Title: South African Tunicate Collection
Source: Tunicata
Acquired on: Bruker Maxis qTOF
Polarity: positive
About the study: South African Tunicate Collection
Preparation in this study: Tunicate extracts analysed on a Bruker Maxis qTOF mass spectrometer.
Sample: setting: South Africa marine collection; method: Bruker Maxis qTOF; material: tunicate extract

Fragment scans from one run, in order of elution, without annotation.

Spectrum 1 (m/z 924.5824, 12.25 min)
523.2345 (15), 524.2385 (8), 539.2653 (10), 567.2581 (12), 582.2463 (22), 583.2559 (55), 584.2595 (34), 585.2618 (7), 598.2789 (17), 599.2868 (33), 600.2897 (13), 611.2495 (10), 612.2499 (7), 889.5473 (9), 921.5728 (100), 922.0134 (9), 922.5787 (70), 924.5878 (9)

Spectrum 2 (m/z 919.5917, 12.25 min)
480.2484 (11), 523.2338 (18), 539.2656 (13), 566.2517 (12), 567.2625 (22), 582.2485 (30), 583.2548 (100), 584.2603 (40), 585.2618 (10), 598.2781 (32), 599.2858 (50), 600.2892 (27), 610.2424 (14), 611.2485 (19), 641.2970 (14), 861.5543 (12), 877.5831 (14), 919.5934 (16)

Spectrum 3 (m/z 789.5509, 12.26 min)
184.0708 (6), 205.0878 (3), 235.0976 (5), 279.0869 (11), 465.2508 (2), 505.2793 (4), 548.3896 (2), 562.3316 (2), 617.4057 (5), 674.4616 (5), 675.4639 (3), 677.4274 (15), 678.4437 (9), 679.4536 (4), 729.5278 (4), 786.5854 (22), 787.5908 (14), 789.5503 (100)

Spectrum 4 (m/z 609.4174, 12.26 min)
370.2031 (2), 441.2242 (2), 442.2446 (1), 606.4081 (1), 607.4161 (1), 607.5263 (2), 609.4190 (100)

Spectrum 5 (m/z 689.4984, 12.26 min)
122.1042 (2), 184.0694 (2), 207.1052 (2), 253.1049 (2), 335.1142 (2), 353.1243 (6), 409.1788 (2), 465.2479 (14), 466.2437 (7), 467.2546 (2), 521.3036 (3), 522.3101 (2), 577.3714 (31), 578.3816 (6), 579.3776 (4), 686.5703 (2), 687.5150 (10), 689.4972 (100)

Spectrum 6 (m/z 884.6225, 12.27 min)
273.0849 (8), 302.1762 (10), 328.1591 (10), 374.1655 (17), 375.1618 (9), 392.1756 (14), 393.1967 (8), 531.2393 (10), 532.2381 (8), 591.2582 (29), 592.2617 (23), 607.2235 (9), 608.2603 (15), 609.2723 (69), 610.2748 (15), 611.2930 (8), 881.6561 (8), 884.6199 (100)

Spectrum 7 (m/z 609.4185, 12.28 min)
161.0937 (1), 267.2724 (1), 280.1232 (1), 283.2592 (1), 301.1614 (1), 369.2056 (1), 370.2115 (1), 432.9414 (1), 441.2289 (3), 442.2337 (1), 443.2354 (1), 479.2766 (1), 502.3495 (1), 514.1578 (1), 607.4111 (1), 607.5195 (1), 607.5655 (1), 609.4173 (100)

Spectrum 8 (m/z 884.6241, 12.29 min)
116.1049 (6), 122.0968 (11), 124.0885 (6), 217.1044 (6), 282.1522 (6), 328.1592 (9), 356.1478 (6), 374.1589 (10), 532.2456 (9), 591.2619 (13), 608.2641 (6), 609.2699 (30), 610.2723 (11), 712.4702 (10), 824.5971 (12), 825.6027 (6), 882.6917 (6), 884.6227 (100)

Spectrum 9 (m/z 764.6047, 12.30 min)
184.0721 (27), 189.0921 (25), 205.0860 (17), 207.1022 (33), 217.0856 (16), 233.0814 (38), 235.0962 (55), 244.1351 (15), 251.0919 (21), 279.0851 (79), 297.0969 (33), 336.1412 (17), 353.1602 (100), 354.1653 (16), 409.2234 (23), 424.2714 (15), 465.2911 (22), 595.4176 (42)

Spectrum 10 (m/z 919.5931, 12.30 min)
523.2316 (26), 524.2386 (20), 539.2633 (23), 567.2623 (37), 582.2530 (28), 583.2550 (100), 584.2581 (64), 598.2794 (36), 599.2859 (82), 600.2864 (38), 610.2452 (22), 611.2462 (37), 642.2676 (19), 861.5514 (19), 862.5594 (19), 889.5448 (18), 917.6324 (26), 919.5853 (19)

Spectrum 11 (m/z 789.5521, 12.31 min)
207.1020 (4), 233.0819 (2), 235.0979 (5), 251.0938 (2), 261.0753 (3), 279.0874 (18), 280.0905 (3), 297.0971 (8), 505.2784 (3), 617.4026 (7), 618.4048 (4), 677.4246 (9), 678.4304 (3), 729.5289 (10), 730.5319 (5), 786.5854 (7), 787.5905 (6), 789.5507 (100)

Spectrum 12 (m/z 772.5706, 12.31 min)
205.0824 (8), 207.1356 (8), 233.0803 (9), 234.0864 (11), 235.0959 (11), 237.1005 (10), 262.0811 (8), 279.0861 (23), 335.2208 (69), 353.1558 (13), 354.1597 (13), 391.2842 (40), 392.2885 (16), 466.2773 (13), 519.3660 (17), 575.4239 (13), 768.6011 (8), 772.5686 (100)
